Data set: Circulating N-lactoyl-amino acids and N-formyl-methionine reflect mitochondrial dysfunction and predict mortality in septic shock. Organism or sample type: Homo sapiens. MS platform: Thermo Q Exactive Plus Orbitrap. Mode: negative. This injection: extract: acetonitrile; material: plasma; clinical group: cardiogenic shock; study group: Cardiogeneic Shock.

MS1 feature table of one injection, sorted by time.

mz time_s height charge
243.124 303 5.2e5 -
306.087 303 5.2e5 -
167.046 303 4.7e5 -
370.181 303 4.3e5 -
308.135 303 3.6e5 -
248.072 303 3.5e5 -
353.157 303 3.5e5 -
203.067 303 3.4e5 -
396.172 303 3.3e5 -
236.060 303 3.1e5 -
264.088 303 2.9e5 -
280.086 303 2.9e5 -
355.136 303 2.8e5 -
203.104 303 2.5e5 -
113.019 303 2.1e5 -
362.123 303 2.0e5 -
116.973 303 2.0e5 -
283.068 303 1.9e5 -
334.126 303 1.8e5 -
326.146 303 1.8e5 -
375.141 303 1.7e5 -
112.040 303 1.7e5 -
201.088 303 1.4e5 -
193.035 303 1.1e5 -
176.039 304 1.0e6 -
296.135 304 8.4e5 -
366.151 304 6.5e5 -
394.136 304 5.9e5 -
132.037 304 5.1e5 -
185.057 304 5.1e5 -
160.025 304 4.6e5 -
506.151 304 3.8e5 -
225.007 304 3.7e5 -
327.092 304 3.3e5 -
243.062 304 2.8e5 -
230.013 304 2.4e5 -
198.992 304 2.1e5 -
230.103 304 2.0e5 -
225.055 304 2.0e5 -
328.107 304 1.9e5 -
243.018 304 1.9e5 -
84.009 304 1.8e5 -
161.009 304 1.8e5 -
264.035 304 1.7e5 -
145.014 304 1.3e5 -
241.093 305 7.7e5 -
153.092 305 6.2e5 -
494.739 305 6.0e5 2
624.339 305 5.3e5 1
272.098 305 5.2e5 -
201.113 305 4.3e5 -
113.028 305 3.9e5 -
343.647 305 3.3e5 -
176.056 305 3.1e5 -
138.971 305 2.9e5 -
264.073 305 2.4e5 -
278.118 305 1.7e5 -
71.050 305 1.6e5 -
73.997 305 1.5e5 -
133.051 307 1.0e6 -
325.125 307 8.2e5 -
305.118 307 6.6e5 -
404.708 307 6.2e5 -
543.281 307 5.6e5 -
213.985 307 5.4e5 -
179.045 307 5.4e5 -
318.114 307 5.4e5 -
86.025 307 4.4e5 -
321.130 307 4.4e5 -
249.062 307 4.2e5 -
185.084 307 3.5e5 -
71.011 307 3.2e5 -
313.114 307 3.0e5 -
172.073 307 2.6e5 -
217.083 307 2.4e5 -
215.010 307 2.0e5 -
183.041 307 1.8e5 -
169.070 307 1.8e5 -
305.023 307 1.5e5 -
173.093 308 7.2e5 -
127.001 308 5.2e5 -
96.018 308 3.7e5 -
324.131 308 3.1e5 -
265.093 308 2.9e5 -
270.092 308 2.3e5 -
119.030 308 2.1e5 -
133.039 308 1.5e5 -
156.013 308 1.4e5 -
259.077 308 1.4e5 -
452.223 309 9.2e5 -
88.041 309 7.5e5 -
183.070 309 5.7e5 -
169.051 309 4.7e5 -
219.064 309 4.5e5 -
317.130 309 4.1e5 -
344.655 309 3.7e5 -
112.986 309 3.7e5 -
179.029 309 2.8e5 -
266.140 309 2.6e5 -
541.265 309 2.3e5 -
378.150 309 1.6e5 -
221.161 309 1.5e5 -
156.067 309 1.2e5 -
117.038 310 1.1e6 -
567.317 310 1.0e6 1
175.025 310 9.1e5 -
190.054 310 9.0e5 -
99.046 310 8.0e5 -
148.052 310 7.0e5 -
122.045 310 5.2e5 -
215.047 310 5.1e5 -
171.066 310 4.3e5 -
261.059 310 3.9e5 -
173.987 310 3.8e5 -
111.009 310 3.7e5 -
159.077 310 3.7e5 -
321.081 310 3.6e5 -
275.108 310 3.3e5 -
109.041 310 3.2e5 -
553.189 310 2.9e5 -
227.079 310 2.8e5 -
204.052 310 2.5e5 -
94.039 310 2.2e5 -
403.700 310 2.1e5 -
110.045 310 2.1e5 -
122.025 310 1.3e5 -
107.035 311 9.4e5 -
75.000 311 9.0e5 -
112.017 311 8.2e5 -
153.017 311 7.7e5 -
321.113 311 7.5e5 -
129.019 311 6.9e5 -
244.094 311 5.8e5 -
81.035 311 5.4e5 -
231.082 311 5.0e5 -
547.169 311 4.8e5 -
76.040 311 4.7e5 -
329.109 311 4.3e5 -
310.658 311 4.1e5 -
439.161 311 4.0e5 -
77.016 311 3.7e5 -
102.047 311 3.5e5 -
226.057 311 2.9e5 -
91.004 311 2.5e5 -
120.057 311 2.4e5 -
201.038 311 2.4e5 -
156.027 311 2.3e5 -
183.061 311 2.1e5 -
86.001 311 2.0e5 -
267.073 311 1.6e5 -
171.028 311 1.6e5 -
256.050 311 1.5e5 -
565.302 312 8.8e5 1
166.062 312 8.4e5 -
431.162 312 6.3e5 -
400.690 312 5.7e5 2
104.035 312 5.2e5 -
282.085 312 5.0e5 -
171.041 312 4.7e5 -
313.068 312 4.5e5 -
135.038 312 4.5e5 -
379.146 312 4.5e5 -
371.160 312 4.3e5 -
135.012 312 3.2e5 -
364.137 312 3.2e5 -
499.062 312 3.1e5 -
70.994 312 2.9e5 -
269.060 312 2.8e5 -
401.076 312 2.5e5 -
159.030 312 2.3e5 -
339.130 312 1.8e5 -
283.040 312 1.6e5 -
152.056 312 1.4e5 -
282.120 313 1.1e6 -
227.087 313 8.3e5 -
204.088 313 7.8e5 -
211.061 313 7.8e5 -
215.044 313 7.1e5 -
253.057 313 6.9e5 -
193.072 313 6.6e5 -
281.126 313 6.4e5 -
215.068 313 5.0e5 -
498.063 313 4.4e5 -
162.041 313 4.0e5 -
271.067 313 3.8e5 -
133.014 313 3.5e5 -
159.066 313 3.1e5 -
233.078 313 2.9e5 -
126.019 313 2.2e5 -
193.035 313 2.1e5 -
307.067 313 1.7e5 -
348.140 315 9.5e5 -
200.068 315 5.7e5 -
217.108 315 4.5e5 -
222.077 315 4.4e5 -
203.104 315 3.5e5 -
207.051 315 3.2e5 -
159.041 315 2.9e5 -
195.051 315 2.0e5 -
267.110 316 9.3e5 -
411.127 316 6.8e5 -
158.082 316 6.6e5 -
284.145 316 6.3e5 -
345.069 316 3.6e5 -
168.981 316 3.4e5 -
287.089 316 3.3e5 -
458.188 316 3.1e5 -
141.019 316 2.3e5 -
499.131 316 2.2e5 -
230.103 316 2.0e5 -
93.010 316 1.9e5 -
187.098 317 1.0e6 -
145.014 317 7.4e5 -
278.981 317 4.9e5 -
199.969 317 4.7e5 -
112.999 317 4.0e5 -
200.986 317 3.8e5 -
122.000 317 3.4e5 -
225.088 317 3.2e5 -
87.020 317 3.2e5 -
331.053 317 2.1e5 -
126.905 317 2.1e5 -
83.764 317 2.0e5 -
96.960 317 1.8e5 -
193.018 317 1.8e5 -
350.061 317 1.6e5 -
213.017 317 1.5e5 -
140.010 317 1.3e5 -
338.058 317 1.2e5 -
212.028 317 1.1e5 -
101.061 318 8.6e5 -
266.946 318 6.3e5 -
334.042 318 4.6e5 -
282.941 318 1.4e5 -
266.071 318 1.4e5 -
283.264 318 1.3e5 -
190.018 319 7.7e5 -
196.029 319 5.1e5 -
134.895 319 2.7e5 -
359.048 319 2.1e5 -
312.059 319 1.5e5 -
357.050 319 1.3e5 -
397.116 319 1.3e5 -
346.080 319 1.2e5 -
106.059 319 9.9e4 -
136.892 319 9.4e4 -
203.056 319 7.9e4 -
196.005 319 7.1e4 -
135.049 319 6.4e4 -
329.099 320 8.7e5 -
353.090 320 8.6e5 -
415.184 320 5.8e5 1
399.077 320 5.2e5 -
147.030 320 4.9e5 -
352.094 320 2.7e5 -
224.980 320 2.1e5 -
419.067 320 1.8e5 -
293.115 320 1.5e5 -
123.009 320 1.4e5 -
116.035 320 1.3e5 -
88.988 320 1.3e5 -
143.108 320 1.3e5 -
126.020 320 1.1e5 -
128.072 320 8.5e4 -
199.171 320 7.6e4 -
138.020 320 7.2e4 -
136.040 320 6.0e4 -
160.062 322 8.6e5 -
359.099 322 5.1e5 -
88.041 322 4.6e5 -
264.055 322 3.3e5 -
135.037 322 1.8e5 -
253.093 322 1.3e5 -
215.093 322 1.2e5 -
116.973 322 9.7e4 -
369.121 322 8.4e4 -
127.015 322 8.2e4 -
157.087 322 7.4e4 -
185.082 323 5.1e5 -
394.136 323 4.2e5 -
247.023 323 3.4e5 -
157.062 323 2.4e5 -
248.973 323 1.1e5 -
156.049 323 9.2e4 -
264.998 323 7.8e4 -
141.067 324 6.7e5 -
236.861 324 2.5e5 -
112.986 324 2.4e5 -
146.082 324 2.2e5 -
84.009 324 1.1e5 -
85.030 325 8.3e5 -
269.088 325 6.1e5 -
127.051 325 1.4e5 -
296.883 325 6.6e4 -
254.891 325 6.4e4 -
119.017 326 5.2e5 -
217.012 326 2.1e5 -
200.033 326 1.6e5 -
215.104 326 1.5e5 -
171.067 326 1.3e5 -
244.114 326 8.7e4 -
201.017 326 8.4e4 -
441.051 326 8.0e4 -
382.955 326 7.4e4 -
284.979 326 7.3e4 -
294.960 326 7.2e4 -
127.077 326 6.3e4 -
90.010 326 5.6e4 -
337.055 328 9.9e5 1
187.001 328 5.6e5 -
277.033 328 4.1e5 -
168.991 328 3.2e5 -
190.011 328 2.4e5 -
157.018 328 2.3e5 -
343.074 328 2.3e5 -
289.033 328 2.3e5 -
435.031 328 2.3e5 -
233.007 328 2.0e5 -
105.047 328 1.4e5 -
214.049 328 6.1e4 -
356.923 328 6.1e4 -
181.986 328 5.9e4 -
212.957 329 1.0e6 -
452.902 329 6.6e5 -
336.971 329 5.6e5 -
490.857 329 5.4e5 -
296.901 329 4.2e5 -
97.977 329 3.5e5 -
116.978 329 2.6e5 -
492.855 329 2.2e5 -
158.983 329 1.6e5 -
534.884 329 1.1e5 -
151.061 329 1.1e5 -
338.969 329 1.1e5 -
171.006 329 1.1e5 -
296.919 329 9.9e4 -
436.946 329 8.9e4 -
510.885 329 8.7e4 -
644.800 329 7.5e4 -
592.830 329 7.5e4 -
211.083 329 7.1e4 -
394.896 329 6.7e4 -
588.834 330 8.9e5 1
744.853 330 6.6e5 1
784.788 330 5.7e5 1
550.878 330 5.4e5 1
356.940 330 5.0e5 -
454.919 330 4.8e5 -
132.946 330 4.4e5 -
604.866 330 4.3e5 -
434.948 330 3.9e5 -
238.994 330 3.9e5 -
187.109 330 3.7e5 -
354.925 330 3.4e5 -
143.970 330 3.1e5 -
648.853 330 2.9e5 -
205.990 330 2.6e5 -
108.013 330 2.5e5 -
237.953 330 2.5e5 -
882.765 330 2.4e5 -
454.900 330 2.3e5 -
606.864 330 2.0e5 -
173.082 330 1.9e5 -
884.763 330 1.9e5 -
650.852 330 1.8e5 -
240.952 330 1.7e5 -
532.925 330 1.7e5 -
844.828 330 1.7e5 -
134.944 330 1.6e5 -
650.875 330 1.5e5 -
290.088 330 1.4e5 -
980.743 330 1.3e5 -
531.884 330 1.3e5 -
159.056 330 1.2e5 -
690.809 330 1.2e5 -
412.908 330 1.1e5 -
391.896 330 1.1e5 -
295.907 330 1.1e5 -
122.960 330 9.3e4 -
258.964 330 8.0e4 -
139.000 330 7.5e4 -
352.729 330 7.0e4 -
335.930 331 7.5e5 1
678.913 331 5.5e5 -
433.907 331 3.8e5 -
289.003 331 2.9e5 -
552.896 331 2.6e5 -
436.906 331 2.5e5 -
160.993 331 2.2e5 -
842.829 331 2.0e5 -
260.065 331 1.9e5 -
158.982 331 1.9e5 -
88.013 331 1.3e5 -
285.086 331 1.3e5 -
535.915 331 1.3e5 -
435.905 331 1.2e5 -
715.838 331 1.1e5 -
340.927 331 1.0e5 -
375.010 331 1.0e5 -
293.919 331 9.7e4 -
